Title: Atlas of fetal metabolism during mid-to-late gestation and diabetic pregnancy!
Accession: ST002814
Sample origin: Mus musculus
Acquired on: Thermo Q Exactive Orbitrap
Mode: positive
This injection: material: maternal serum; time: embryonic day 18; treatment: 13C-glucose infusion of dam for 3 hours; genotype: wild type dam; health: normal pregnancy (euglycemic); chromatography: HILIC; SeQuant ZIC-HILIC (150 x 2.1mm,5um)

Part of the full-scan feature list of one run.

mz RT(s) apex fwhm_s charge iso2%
116.107 119 1.2e5 29 - -
149.023 121 3.4e5 44 - -
590.359 124 2.9e5 68 - -
280.390 124 2.6e5 26 - -
509.278 124 2.6e5 35 - -
395.362 124 2.5e5 17 - -
172.116 124 1.9e5 42 - -
479.401 124 1.8e5 14 - -
206.138 127 3.7e5 29 - -
124.087 127 1.9e5 20 - -
311.305 127 1.6e5 36 - -
313.320 130 3.5e5 51 1 -
162.112 130 3.0e5 24 - -
460.281 130 2.4e5 12 - -
585.531 130 1.5e5 23 - -
194.117 130 1.2e5 324 - -
278.185 130 9.5e4 18 - -
138.091 130 8.3e4 21 - -
156.102 133 2.8e5 60 - -
197.093 133 2.1e5 30 - -
143.081 133 2.0e5 27 - -
282.239 133 1.8e5 12 - -
183.112 133 1.3e5 30 - -
127.112 133 7.9e4 24 - -
385.341 136 3.7e5 60 - -
280.310 136 1.9e5 21 - -
469.399 136 1.6e5 33 - -
170.096 136 1.5e5 223 - -
144.102 136 1.3e5 24 - -
449.143 136 7.9e4 24 - -
131.118 136 5.6e4 21 - -
192.142 139 3.5e5 15 - -
171.120 139 3.4e5 58 - -
210.110 139 3.4e5 52 - -
342.310 139 3.1e5 42 - -
383.325 139 1.5e5 36 - -
874.781 139 1.1e5 39 - -
124.112 139 7.5e4 46 - -
208.190 139 7.2e4 123 - -
220.153 139 6.2e4 27 - -
218.175 142 3.1e5 36 - -
100.076 142 2.4e5 33 - -
132.102 142 1.8e5 33 - -
203.166 142 8.4e4 27 - -
873.772 142 6.4e4 24 - -
200.128 142 5.7e4 78 - -
251.102 145 3.7e5 54 - -
192.194 145 2.4e5 24 - -
86.060 145 1.8e5 45 - -
152.107 145 9.7e4 46 - -
195.084 145 6.5e4 43 - -
141.102 145 5.6e4 25 - -
282.231 148 3.1e5 21 - -
192.068 148 2.2e5 55 - -
386.345 148 1.1e5 45 - -
181.068 148 7.6e4 43 - -
207.123 148 6.6e4 31 - -
150.058 151 2.6e5 34 - -
136.039 151 1.2e5 25 - -
248.110 151 1.2e5 49 - -
127.050 151 1.2e5 37 - -
192.173 151 1.1e5 15 - -
107.070 151 6.8e4 25 - -
226.083 151 6.5e4 31 - -
199.107 151 4.6e4 37 - -
410.096 151 3.5e4 19 - -
404.326 154 3.7e5 19 1 -
609.343 154 1.8e5 19 1 -
130.086 154 1.7e5 43 - -
228.195 154 5.1e4 102 - -
203.138 154 4.2e4 31 - -
192.086 157 3.7e5 18 - -
175.048 157 8.4e4 31 - -
201.082 157 7.6e4 16 - -
280.136 157 7.3e4 16 - -
283.153 157 5.8e4 16 - -
169.097 157 4.7e4 31 - -
153.115 157 4.3e4 25 - -
123.040 160 1.8e5 25 - -
159.112 160 1.5e5 43 - -
123.018 160 1.3e5 21 - -
124.052 160 1.1e5 28 - -
304.299 160 5.4e4 34 - -
177.066 160 4.2e4 31 - -
153.015 160 4.1e4 25 - -
191.110 160 3.9e4 67 - -
476.166 160 3.8e4 25 - -
102.091 160 3.8e4 137 - -
162.058 163 3.6e5 49 - -
160.096 163 3.1e5 92 - -
190.049 163 2.1e5 49 - -
176.128 163 1.8e5 37 - -
154.049 163 1.7e5 37 - -
176.037 163 1.5e5 50 - -
124.097 163 1.1e5 31 - -
116.071 163 9.7e4 75 - -
434.336 163 8.4e4 28 - -
425.336 163 5.1e4 28 - -
112.087 163 4.8e4 54 - -
244.997 163 4.8e4 37 - -
217.179 163 3.6e4 92 - -
225.109 163 3.1e4 19 - -
168.068 163 3.1e4 108 - -
188.137 163 3.0e4 19 - -
158.081 166 3.8e5 80 1 -
247.166 166 3.1e5 242 - -
220.136 166 6.3e4 34 - -
167.073 166 4.8e4 34 - -
147.076 166 4.6e4 31 - -
219.169 166 4.3e4 28 - -
105.034 166 4.1e4 31 - -
211.144 166 3.4e4 57 - -
188.091 169 2.3e5 56 - -
380.086 169 1.8e5 53 - -
146.081 169 1.7e5 111 - -
291.190 169 1.6e5 34 - -
130.065 169 9.3e4 44 - -
271.074 169 7.9e4 41 - -
123.060 169 5.7e4 31 - -
212.011 169 4.4e4 15 - -
122.081 169 4.3e4 114 - -
295.310 169 3.4e4 35 - -
350.170 169 3.0e4 32 - -
190.107 172 3.5e5 309 - -
232.154 172 2.7e5 51 1 -
262.023 172 1.9e5 44 - -
160.108 172 6.9e4 28 - -
206.085 172 5.9e4 22 - -
188.156 172 4.6e4 41 - -
436.159 172 3.7e4 22 - -
170.044 172 3.3e4 28 - -
170.141 172 2.9e4 19 - -
165.113 172 2.9e4 130 - -
195.076 172 2.7e4 28 - -
288.252 172 2.5e4 45 - -
148.133 176 3.8e5 38 1 -
139.050 176 1.3e5 74 - -
282.222 176 1.3e5 19 - -
282.156 176 1.0e5 13 - -
178.053 176 7.5e4 47 - -
231.133 176 6.8e4 57 - -
297.144 176 4.5e4 53 - -
204.086 176 3.8e4 89 - -
286.102 179 1.8e5 38 1 -
142.086 179 1.6e5 50 - -
109.032 179 7.0e4 29 - -
212.083 179 5.2e4 29 - -
117.055 179 3.4e4 29 - -
137.046 179 2.9e4 45 - -
922.780 179 2.8e4 16 - -
251.063 179 2.8e4 22 - -
168.102 182 1.7e5 38 - -
151.061 182 1.7e5 41 - -
168.065 182 1.0e5 35 - -
245.149 182 4.9e4 93 - -
462.150 182 4.0e4 26 - -
128.070 182 4.0e4 77 - -
170.081 182 3.8e4 58 - -
178.089 182 2.5e4 38 - -
212.136 182 2.3e4 32 - -
240.101 182 2.3e4 29 - -
312.129 182 2.2e4 29 - -
283.103 185 1.6e5 38 - -
169.060 185 1.4e5 45 - -
113.071 185 9.8e4 26 - -
154.061 185 7.5e4 44 - -
221.015 185 7.0e4 45 - -
118.123 185 4.5e4 32 - -
241.000 185 4.5e4 42 - -
182.081 185 2.2e4 48 - -
150.055 185 2.1e4 13 - -
283.298 185 2.1e4 13 - -
242.997 185 1.9e4 29 - -
219.018 188 1.9e5 45 - -
113.035 188 7.0e4 35 - -
134.081 188 3.9e4 54 - -
236.044 188 3.8e4 45 - -
254.102 188 2.2e4 35 - -
185.092 188 1.8e4 45 - -
175.116 188 1.8e4 26 - -
117.102 188 1.4e4 16 - -
224.091 191 2.9e5 45 - -
223.107 191 2.3e5 35 1 -
217.118 191 1.2e5 58 - -
188.070 191 9.1e4 57 - -
228.062 191 6.6e4 35 - -
160.075 191 4.7e4 35 - -
229.081 191 4.5e4 32 - -
244.036 191 4.5e4 22 - -
214.047 191 3.3e4 38 - -
136.075 191 3.2e4 61 - -
246.073 191 2.7e4 35 - -
378.070 191 2.3e4 38 - -
192.065 195 1.3e5 45 - -
309.144 195 8.2e4 35 1 -
102.055 198 4.1e4 39 - -
332.184 198 1.9e4 48 - -
184.096 198 1.7e4 42 - -
280.162 198 1.6e4 26 - -
416.026 198 1.5e4 48 - -
175.096 198 1.3e4 19 - -
150.112 201 5.4e4 48 - -
242.099 201 4.3e4 39 - -
237.123 201 3.7e4 35 - -
327.154 201 2.1e4 35 - -
268.103 201 1.9e4 35 - -
391.959 201 1.6e4 35 - -
224.128 201 1.2e4 29 - -
231.083 204 6.1e4 29 - -
226.128 204 4.0e4 39 - -
282.222 204 2.8e4 23 - -
620.315 204 1.9e4 13 - -
178.107 204 1.2e4 23 - -
256.165 207 1.0e5 124 - -
261.028 207 7.3e4 51 - -
257.112 207 6.5e4 35 - -
228.268 207 3.6e4 55 - -
253.263 207 3.6e4 45 - -
156.042 207 3.0e4 16 - -
225.095 207 3.0e4 45 - -
251.077 207 2.1e4 23 - -
133.985 207 1.2e4 19 - -
258.108 211 1.5e5 42 1 -
212.086 211 6.1e4 45 - -
151.086 211 5.1e4 23 - -
257.980 211 4.3e4 23 - -
248.069 211 4.0e4 19 - -
234.150 211 2.4e4 39 - -
88.022 211 1.9e4 23 - -
180.101 211 1.8e4 77 - -
242.113 214 8.0e4 42 - -
126.066 214 4.6e4 48 - -
174.076 214 4.4e4 92 - -
212.010 214 4.3e4 32 - -
342.201 214 3.7e4 86 - -
245.026 214 3.4e4 23 - -
282.230 214 3.2e4 32 - -
240.071 214 2.8e4 29 - -
271.092 214 2.7e4 45 - -
262.193 214 1.7e4 26 - -
267.097 214 1.6e4 23 - -
217.081 214 1.5e4 55 - -
183.076 214 1.5e4 26 - -
213.052 217 7.6e4 35 - -
135.075 217 1.6e4 19 - -
253.138 221 1.0e5 39 - -
139.042 221 6.3e4 35 - -
124.039 221 5.8e4 48 - -
255.144 221 5.7e4 48 - -
384.179 221 3.7e4 45 - -
197.128 221 2.7e4 45 - -
212.116 221 2.5e4 39 - -
162.054 221 1.7e4 32 - -
90.055 224 4.0e4 57 - -
136.062 224 3.6e4 35 - -
330.144 224 2.8e4 48 - -
262.143 224 1.2e4 20 - -
176.070 227 2.8e5 32 1 -
210.133 227 1.5e5 39 - -
395.337 227 8.3e4 29 1 -
400.243 227 8.2e4 147 1 -
186.076 227 5.3e4 45 - -
158.064 227 3.3e4 22 - -
293.258 227 3.1e4 35 - -
158.123 227 3.0e4 13 - -
114.077 227 2.5e4 29 - -
182.048 227 2.0e4 23 - -
227.124 230 2.5e5 26 - -
115.063 230 1.5e5 32 - -
146.117 230 1.4e5 45 - -
176.091 230 1.2e5 58 - -
115.087 230 1.1e5 16 - -
114.070 230 1.1e5 32 - -
171.076 230 9.5e4 45 - -
114.033 230 9.3e4 26 - -
240.142 230 5.5e4 121 - -
168.032 230 5.5e4 32 - -
114.072 230 4.3e4 32 - -
158.140 230 4.2e4 26 - -
215.138 230 3.3e4 64 - -
143.070 230 3.3e4 45 - -
600.354 230 3.1e4 29 - -
182.102 230 3.1e4 45 - -
461.214 230 2.8e4 35 - -
183.041 230 2.2e4 45 - -
174.058 230 1.8e4 42 - -
225.134 230 1.7e4 22 - -
190.014 230 1.6e4 22 - -
181.085 230 1.5e4 19 - -
169.133 230 1.5e4 45 - -
467.235 230 1.2e4 19 - -
166.107 233 3.3e5 32 1 -
325.153 233 1.9e5 32 1 -
218.138 233 1.9e5 51 1 -
136.048 233 8.3e4 32 - -
199.156 233 7.9e4 26 2 -
158.095 233 6.5e4 42 - -
141.110 233 5.0e4 32 - -
158.170 233 4.9e4 29 - -
158.110 233 3.6e4 13 - -
218.102 233 3.0e4 57 - -
331.148 233 2.7e4 39 - -
171.062 233 2.5e4 29 - -
252.143 233 2.3e4 90 - -
229.118 233 2.2e4 61 - -
192.105 233 2.2e4 39 - -
236.112 233 1.9e4 55 - -
152.022 233 1.4e4 16 - -
192.068 237 2.7e5 26 1 -
149.080 237 1.8e5 29 - -
166.028 237 1.7e5 19 - -
200.237 237 1.3e5 35 1 -
259.053 237 6.3e4 47 - -
103.054 237 6.2e4 19 - -
114.061 237 4.6e4 32 - -
113.060 237 4.3e4 35 - -
352.197 237 2.9e4 26 - -
254.122 237 1.7e4 22 - -
173.081 237 1.7e4 64 - -
355.092 237 1.3e4 13 - -
181.052 240 3.4e5 32 1 -
229.154 240 3.1e5 48 1 -
148.133 240 1.9e5 19 - -
300.120 240 1.9e5 51 1 -
166.078 240 1.8e5 16 - -
114.034 240 1.7e5 32 - -
114.053 240 1.7e5 38 - -
241.154 240 1.5e5 105 1 -
138.055 240 1.2e5 35 - -
114.062 240 9.8e4 35 - -
166.057 240 8.8e4 19 - -
114.099 240 8.4e4 29 - -
166.100 240 8.4e4 19 - -
652.374 240 7.1e4 32 1 -
141.021 240 7.0e4 25 - -
114.070 240 6.7e4 35 - -
141.083 240 6.5e4 22 - -
237.086 240 5.9e4 19 - -
185.057 240 5.6e4 38 - -
212.179 240 5.5e4 54 - -
339.140 240 5.4e4 22 - -
212.103 240 5.4e4 22 - -
142.063 240 4.7e4 32 - -
350.120 240 3.9e4 54 - -
214.050 240 3.7e4 19 - -
200.091 240 3.6e4 57 - -
141.113 240 3.1e4 38 - -
163.042 240 2.9e4 22 - -
548.295 240 2.9e4 16 - -
299.117 240 2.6e4 25 - -
175.107 240 2.5e4 44 - -
212.053 240 2.5e4 61 - -
338.169 240 1.4e4 16 - -
157.122 240 1.4e4 48 - -
331.164 243 3.1e5 19 1 -
226.081 243 2.9e5 35 1 -
188.068 243 2.1e5 22 - -
300.174 243 1.9e5 38 - -
328.138 243 1.7e5 51 1 -
114.079 243 1.6e5 19 - -
404.217 243 1.4e5 25 1 -
167.083 243 1.4e5 22 - -
143.118 243 1.2e5 41 - -
149.059 243 1.1e5 22 - -
334.158 243 1.0e5 51 - -
447.357 243 9.8e4 25 1 -
210.050 243 9.7e4 28 - -
186.112 243 9.5e4 76 - -
346.131 243 8.4e4 25 - -
213.094 243 6.4e4 124 - -
276.180 243 5.8e4 86 - -
95.061 243 5.5e4 35 - -
425.225 243 5.4e4 25 - -
170.092 243 5.0e4 32 - -
336.191 243 4.4e4 32 - -
117.102 243 4.3e4 38 - -
158.124 243 4.2e4 25 - -
314.158 243 4.2e4 16 - -
244.063 243 4.2e4 22 - -
77.038 243 3.9e4 16 - -
114.083 243 3.3e4 38 - -
297.164 243 3.2e4 38 - -
107.049 243 3.2e4 22 - -
212.108 243 3.0e4 35 - -
207.112 243 2.7e4 16 - -
269.149 243 2.6e4 26 - -
241.042 243 2.5e4 41 - -
350.135 243 2.4e4 16 - -
356.140 243 2.3e4 35 - -
322.101 243 2.2e4 38 - -
136.087 243 2.1e4 26 - -
131.070 243 2.0e4 38 - -
203.102 243 1.8e4 48 - -
290.268 243 1.8e4 58 - -
147.112 243 1.7e4 19 - -
166.029 246 3.7e5 22 1 -
294.154 246 3.3e5 38 1 15
166.109 246 3.3e5 22 1 -
166.079 246 2.2e5 22 - -
166.080 246 2.1e5 22 - -
